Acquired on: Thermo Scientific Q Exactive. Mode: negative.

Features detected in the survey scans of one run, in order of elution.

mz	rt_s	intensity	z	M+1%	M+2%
651.011	1026	3.4e5	-	-	-
756.951	1026	2.7e5	-	-	-
833.981	1026	1.4e5	-	-	-
621.008	1026	1.1e5	-	-	-
733.014	1027	2.7e5	-	-	-
280.978	1027	2.6e5	-	-	-
122.033	1027	1.2e5	-	-	-
624.482	1027	5.4e5	-	-	-
511.025	1027	3.7e5	-	-	-
987.010	1027	2.8e5	-	-	-
851.023	1027	2.4e5	-	-	-
524.967	1027	2.3e5	-	-	-
638.947	1027	2.3e5	-	-	-
828.988	1027	8.8e5	-	-	-
910.991	1027	5.6e5	-	-	-
602.976	1027	5.2e5	-	-	-
714.955	1027	4.9e5	-	-	-
650.987	1027	4.6e5	-	-	-
747.486	1027	3.9e5	-	-	-
603.974	1027	3.9e5	-	-	-
720.950	1027	3.3e5	-	-	-
756.979	1027	2.6e5	-	-	-
767.981	1027	1.5e5	-	-	-
878.960	1027	1.3e5	-	-	-
82.003	1027	6.4e5	-	-	-
587.474	1027	5.8e5	-	-	-
562.971	1027	4.6e5	-	-	-
561.975	1027	4.6e5	-	-	-
710.974	1027	4.6e5	-	-	-
973.526	1027	3.0e5	-	-	-
881.048	1027	2.8e5	-	-	-
262.876	1027	2.3e5	-	-	-
938.946	1027	1.6e5	-	-	-
927.465	1027	1.4e5	-	-	-
615.955	1027	1.3e5	-	-	-
711.470	1027	1.3e5	-	-	-
973.027	1028	5.7e5	-	-	-
83.025	1028	5.5e5	-	-	-
741.007	1028	4.8e5	-	-	-
612.001	1028	4.3e5	-	-	-
677.465	1028	4.1e5	-	-	-
109.041	1028	3.9e5	-	-	-
893.949	1028	2.8e5	-	-	-
919.979	1028	2.8e5	-	-	-
87.045	1028	2.6e5	-	-	-
682.024	1028	1.5e5	-	-	-
551.977	1028	1.4e5	-	-	-
130.088	1028	1.4e5	-	-	-
684.951	1028	1.4e5	-	-	-
628.965	1028	1.3e5	-	-	-
817.008	1028	7.7e5	-	-	-
732.015	1028	6.2e5	-	-	-
595.491	1028	5.1e5	-	-	-
735.506	1028	4.8e5	-	-	-
576.997	1028	4.6e5	-	-	-
142.075	1028	4.0e5	-	-	-
967.967	1028	3.8e5	-	-	-
729.973	1028	3.4e5	-	-	-
997.487	1028	3.1e5	-	-	-
804.957	1028	3.0e5	-	-	-
934.952	1028	3.0e5	-	-	-
923.474	1028	2.8e5	-	-	-
839.045	1028	1.2e5	-	-	-
628.476	1028	7.8e5	-	-	-
616.996	1028	7.0e5	-	-	-
471.985	1028	4.9e5	-	-	-
932.525	1028	4.2e5	-	-	-
886.465	1028	3.8e5	-	-	-
521.969	1028	3.7e5	-	-	-
829.990	1028	2.8e5	-	-	-
788.989	1028	1.5e5	-	-	-
550.618	1028	1.3e5	-	-	-
718.964	1028	1.3e5	-	-	-
741.981	1028	1.2e5	-	-	-
493.492	1029	4.3e5	-	-	-
639.956	1029	4.0e5	-	-	-
685.976	1029	2.1e5	-	-	-
633.536	1029	2.1e5	-	-	-
587.977	1029	1.3e5	-	-	-
763.460	1029	1.3e5	-	-	-
633.979	1029	1.2e5	-	-	-
583.974	1029	1.2e5	-	-	-
781.001	1029	4.6e5	-	-	-
904.983	1029	3.6e5	-	-	-
863.004	1029	3.5e5	-	-	-
723.024	1029	2.7e5	-	-	-
345.222	1029	1.5e5	-	-	-
619.020	1029	1.5e5	-	-	-
144.024	1029	5.5e5	-	-	-
706.984	1029	3.6e5	-	-	-
120.017	1029	3.1e5	-	-	-
681.959	1029	2.9e5	-	-	-
459.094	1029	2.7e5	-	-	-
283.961	1029	2.2e5	-	-	-
262.875	1029	1.6e5	-	-	-
125.993	1029	1.4e5	-	-	-
612.502	1029	1.2e5	-	-	-
800.968	1029	1.2e5	-	-	-
800.468	1030	4.8e5	-	-	-
451.988	1030	4.8e5	-	-	-
715.539	1030	4.6e5	-	-	-
837.979	1030	4.1e5	-	-	-
472.037	1030	3.4e5	-	-	-
764.027	1030	3.4e5	-	-	-
595.991	1030	3.0e5	-	-	-
940.012	1030	2.7e5	-	-	-
911.992	1030	1.5e5	-	-	-
715.984	1030	1.5e5	-	-	-
892.024	1030	1.4e5	-	-	-
129.092	1030	1.3e5	-	-	-
833.483	1030	6.7e5	-	-	-
140.959	1030	4.0e5	-	-	-
665.985	1030	3.6e5	-	-	-
255.233	1030	2.6e5	-	-	-
340.989	1030	2.4e5	-	-	-
100.986	1030	1.4e5	-	-	-
141.966	1030	4.9e5	-	-	-
915.487	1030	4.7e5	-	-	-
881.971	1030	4.4e5	-	-	-
962.048	1030	3.9e5	-	-	-
804.462	1030	2.8e5	-	-	-
374.005	1030	2.6e5	-	-	-
896.020	1030	2.6e5	-	-	-
551.450	1030	2.4e5	-	-	-
942.995	1030	1.5e5	-	-	-
975.953	1030	1.3e5	-	-	-
928.030	1030	1.2e5	-	-	-
803.960	1031	7.2e5	-	-	-
155.032	1031	4.2e5	-	-	-
956.487	1031	3.3e5	-	-	-
933.026	1031	2.6e5	-	-	-
100.004	1031	2.6e5	-	-	-
710.479	1031	8.1e5	-	-	-
885.964	1031	5.9e5	-	-	-
838.042	1031	5.8e5	-	-	-
747.986	1031	2.8e5	-	-	-
264.008	1031	1.5e5	-	-	-
120.057	1031	1.4e5	-	-	-
741.981	1031	1.3e5	-	-	-
546.473	1031	4.6e5	-	-	-
265.074	1031	1.5e5	-	-	-
109.041	1031	3.8e5	-	-	-
346.010	1031	1.8e5	-	-	-
86.025	1031	1.7e5	-	-	-
636.463	1031	1.4e5	-	-	-
653.002	1032	6.3e5	2	50	-
118.970	1032	4.4e5	-	-	-
833.982	1032	4.1e5	-	-	-
563.514	1032	3.8e5	-	-	-
934.953	1032	2.9e5	-	-	-
628.971	1032	1.6e5	-	-	-
853.450	1032	1.5e5	-	-	-
795.974	1032	1.4e5	-	-	-
636.043	1032	1.4e5	-	-	-
171.027	1032	1.3e5	-	-	-
121.040	1032	1.2e5	-	-	-
141.965	1032	4.9e5	-	-	-
942.940	1032	4.4e5	-	-	-
751.977	1032	4.0e5	-	-	-
307.003	1032	3.3e5	-	-	-
521.968	1032	3.2e5	-	-	-
952.494	1032	3.0e5	-	-	-
659.977	1032	1.7e5	-	-	-
897.500	1032	3.7e5	-	-	-
87.009	1032	3.6e5	-	-	-
927.466	1032	2.7e5	-	-	-
555.016	1032	1.5e5	-	-	-
336.971	1032	1.3e5	-	-	-
116.929	1032	1.2e5	-	-	-
870.491	1033	4.6e5	-	-	-
621.998	1033	1.6e5	-	-	-
811.947	1033	1.5e5	-	-	-
717.016	1033	6.4e5	-	-	-
554.991	1033	4.8e5	-	-	-
471.984	1033	4.6e5	-	-	-
757.041	1033	3.1e5	-	-	-
882.471	1033	2.5e5	-	-	-
787.987	1033	7.6e5	-	-	-
799.968	1033	6.1e5	-	-	-
644.975	1033	5.5e5	-	-	-
962.048	1033	5.1e5	-	-	-
692.972	1033	5.0e5	-	-	-
124.002	1033	4.9e5	-	-	-
390.033	1033	4.6e5	-	-	-
677.465	1033	3.7e5	-	-	-
636.492	1033	3.1e5	-	-	-
87.045	1033	2.7e5	-	-	-
118.041	1033	1.1e5	-	-	-
389.005	1034	7.5e5	-	-	-
706.485	1034	5.2e5	-	-	-
101.061	1034	4.6e5	-	-	-
674.978	1034	3.5e5	-	-	-
113.993	1034	3.3e5	-	-	-
72.009	1034	3.0e5	-	-	-
166.993	1034	2.6e5	-	-	-
755.973	1034	2.3e5	-	-	-
662.010	1034	1.5e5	-	-	-
198.975	1034	1.4e5	-	-	-
129.092	1034	1.3e5	-	-	-
91.030	1034	3.2e5	-	-	-
561.975	1034	3.0e5	-	-	-
109.041	1034	5.4e5	-	-	-
997.488	1034	4.1e5	-	-	-
676.992	1034	3.7e5	-	-	-
763.461	1034	2.7e5	-	-	-
694.004	1034	7.8e5	-	-	-
792.482	1034	7.2e5	2	49	-
688.945	1034	1.6e5	-	-	-
387.278	1035	4.7e5	-	-	-
845.962	1035	4.4e5	-	-	-
504.996	1035	3.1e5	-	-	-
592.975	1035	1.5e5	-	-	-
245.997	1035	1.4e5	-	-	-
365.031	1035	1.2e5	-	-	-
424.981	1035	1.2e5	-	-	-
763.962	1035	3.2e5	-	-	-
887.030	1035	1.5e5	-	-	-
777.008	1035	1.5e5	-	-	-
899.511	1035	1.5e5	-	-	-
969.034	1035	1.4e5	-	-	-
82.003	1035	6.4e5	-	-	-
975.953	1035	1.3e5	-	-	-
996.988	1036	6.5e5	-	-	-
851.025	1036	3.9e5	-	-	-
226.027	1036	3.1e5	-	-	-
747.987	1036	2.8e5	-	-	-
797.542	1036	5.6e5	-	-	-
951.992	1036	4.2e5	-	-	-
612.001	1036	3.8e5	-	-	-
534.980	1036	3.2e5	-	-	-
829.988	1036	1.6e5	-	-	-
635.991	1036	6.9e5	-	-	-
386.776	1036	6.8e5	-	-	-
899.010	1036	5.3e5	-	-	-
674.537	1036	5.1e5	-	-	-
823.011	1036	4.3e5	-	-	-
603.972	1036	4.3e5	-	-	-
677.465	1036	3.2e5	-	-	-
804.462	1036	3.1e5	-	-	-
663.000	1036	1.6e5	-	-	-
265.074	1036	1.4e5	-	-	-
347.020	1037	8.4e5	-	-	-
308.031	1037	5.0e5	-	-	-
624.483	1037	4.5e5	-	-	-
893.951	1037	1.3e5	-	-	-
669.477	1037	8.0e5	-	-	-
932.525	1037	6.4e5	-	-	-
920.044	1037	5.3e5	-	-	-
967.967	1037	4.2e5	-	-	-
992.994	1037	4.0e5	-	-	-
248.997	1037	2.8e5	-	-	-
377.091	1037	2.7e5	-	-	-
691.188	1037	1.6e5	-	-	-
551.976	1037	1.5e5	-	-	-
781.001	1037	5.9e5	-	-	-
646.018	1037	5.1e5	-	-	-
78.959	1038	9.1e5	-	-	-
728.020	1038	6.0e5	-	-	-
985.507	1038	5.8e5	-	-	-
810.023	1038	4.8e5	-	-	-
915.486	1038	4.4e5	-	-	-
805.028	1038	3.8e5	-	-	-
255.233	1038	2.7e5	-	-	-
933.026	1038	1.7e5	-	-	-
365.963	1038	1.7e5	-	-	-
624.979	1038	1.5e5	-	-	-
903.505	1038	7.2e5	-	-	-
944.507	1038	5.2e5	-	-	-
973.026	1038	5.0e5	2	82	-
879.545	1038	3.9e5	-	-	-
605.017	1038	3.8e5	-	-	-
602.977	1038	3.1e5	-	-	-
280.978	1038	1.7e5	-	-	-
283.961	1038	1.4e5	-	-	-
505.470	1038	1.2e5	-	-	-
862.503	1038	7.6e5	-	-	-
838.543	1038	5.5e5	-	-	-
468.699	1038	4.3e5	-	-	-
927.965	1038	3.5e5	-	-	-
729.975	1038	3.4e5	-	-	-
829.489	1038	3.4e5	-	-	-
886.465	1038	3.1e5	-	-	-
659.977	1038	3.0e5	-	-	-
639.955	1038	2.6e5	-	-	-
83.025	1038	7.6e5	-	-	-
91.030	1038	3.0e5	-	-	-
774.975	1038	2.8e5	-	-	-
387.272	1039	8.9e5	-	-	-
82.003	1039	8.1e5	-	-	-
455.013	1039	5.9e5	-	-	-
469.352	1039	4.7e5	-	-	-
513.487	1039	4.1e5	-	-	-
669.971	1039	4.1e5	-	-	-
785.014	1039	1.7e5	-	-	-
932.025	1039	8.8e5	-	-	-
891.524	1039	7.3e5	-	-	-
717.966	1039	7.2e5	-	-	-
674.537	1039	4.2e5	-	-	-
469.360	1039	4.0e5	-	-	-
109.041	1039	4.0e5	-	-	-
619.020	1039	3.3e5	-	-	-
113.993	1039	2.6e5	-	-	-
344.809	1039	1.4e5	-	-	-
459.094	1039	1.1e5	-	-	-
610.969	1039	7.6e5	-	-	-
914.985	1039	7.2e5	1	47	-
715.538	1039	5.9e5	-	-	-
522.011	1039	4.8e5	-	-	-
628.976	1039	3.9e5	-	-	-
673.027	1039	3.9e5	-	-	-
723.025	1039	3.3e5	-	-	-
874.984	1039	3.2e5	-	-	-
130.088	1039	1.5e5	-	-	-
430.984	1039	1.3e5	-	-	-
728.521	1039	1.1e5	-	-	-
747.486	1040	4.9e5	-	-	-
537.016	1040	4.6e5	-	-	-
633.537	1040	3.3e5	-	-	-
682.024	1040	3.1e5	-	-	-
886.962	1040	1.6e5	-	-	-
860.994	1040	8.5e5	-	-	-
554.014	1040	7.0e5	-	-	-
799.045	1040	5.9e5	-	-	-
587.475	1040	5.4e5	-	-	-
776.508	1040	4.9e5	-	-	-
562.971	1040	4.7e5	-	-	-
603.974	1040	4.5e5	-	-	-
612.002	1040	4.0e5	-	-	-
171.027	1040	2.9e5	-	-	-
796.959	1040	2.9e5	-	-	-
892.025	1040	2.7e5	-	-	-
838.042	1040	8.8e5	-	-	-
869.991	1040	7.1e5	-	-	-
592.029	1040	4.8e5	-	-	-
292.003	1040	3.8e5	-	-	-
694.505	1040	3.6e5	-	-	-
841.469	1040	3.6e5	-	-	-
845.464	1040	3.3e5	-	-	-
805.027	1040	3.2e5	-	-	-
905.014	1040	2.9e5	-	-	-
884.956	1040	2.8e5	-	-	-
82.003	1041	8.4e5	-	-	-
833.483	1041	8.3e5	-	-	-
850.523	1041	8.2e5	-	-	-
874.484	1041	6.8e5	-	-	-
955.986	1041	6.7e5	2	69	-
390.034	1041	5.2e5	-	-	-
563.514	1041	5.2e5	-	-	-
685.976	1041	4.5e5	-	-	-
945.008	1041	3.5e5	-	-	-
521.968	1041	3.2e5	-	-	-
911.491	1041	2.7e5	-	-	-
933.027	1041	1.4e5	-	-	-
715.984	1041	1.2e5	-	-	-
756.541	1041	6.5e5	-	-	-
721.958	1041	4.9e5	-	-	-
920.545	1041	3.9e5	-	-	-
554.039	1041	3.5e5	-	-	-
340.989	1041	2.7e5	-	-	-
550.612	1041	1.5e5	-	-	-
387.266	1041	8.0e5	-	-	-
576.972	1041	5.9e5	-	-	-
144.024	1041	5.7e5	-	-	-
706.485	1041	5.5e5	-	-	-
858.009	1041	5.0e5	-	-	-
735.506	1041	3.8e5	-	-	-
817.509	1041	3.5e5	-	-	-
977.019	1041	3.1e5	-	-	-
767.983	1041	1.5e5	-	-	-
735.005	1041	9.0e5	-	-	-
895.017	1041	6.8e5	-	-	-
635.991	1041	6.2e5	1	56	-
751.975	1041	4.0e5	-	-	-
870.490	1041	4.0e5	-	-	-
927.466	1041	3.4e5	-	-	-
839.043	1041	3.2e5	-	-	-
879.544	1041	3.1e5	-	-	-
546.473	1041	3.0e5	-	-	-
952.494	1041	2.6e5	-	-	-
544.940	1041	1.4e5	-	-	-
981.012	1041	1.3e5	-	-	-
227.004	1041	1.3e5	-	-	-
82.003	1042	7.6e5	-	-	-
840.970	1042	4.7e5	-	-	-
845.962	1042	4.0e5	-	-	-
741.005	1042	3.8e5	-	-	-
688.973	1042	3.7e5	-	-	-
710.969	1042	2.8e5	-	-	-
674.975	1042	2.7e5	-	-	-
374.005	1042	1.5e5	-	-	-
344.811	1042	1.3e5	-	-	-
652.963	1042	1.2e5	-	-	-
386.785	1042	8.1e5	-	-	-
776.007	1042	7.9e5	-	-	-
910.991	1042	6.2e5	-	-	-
799.967	1042	5.4e5	-	-	-
561.975	1042	4.1e5	-	-	-
934.952	1042	3.9e5	-	-	-
940.513	1042	3.5e5	-	-	-
718.958	1042	2.9e5	-	-	-
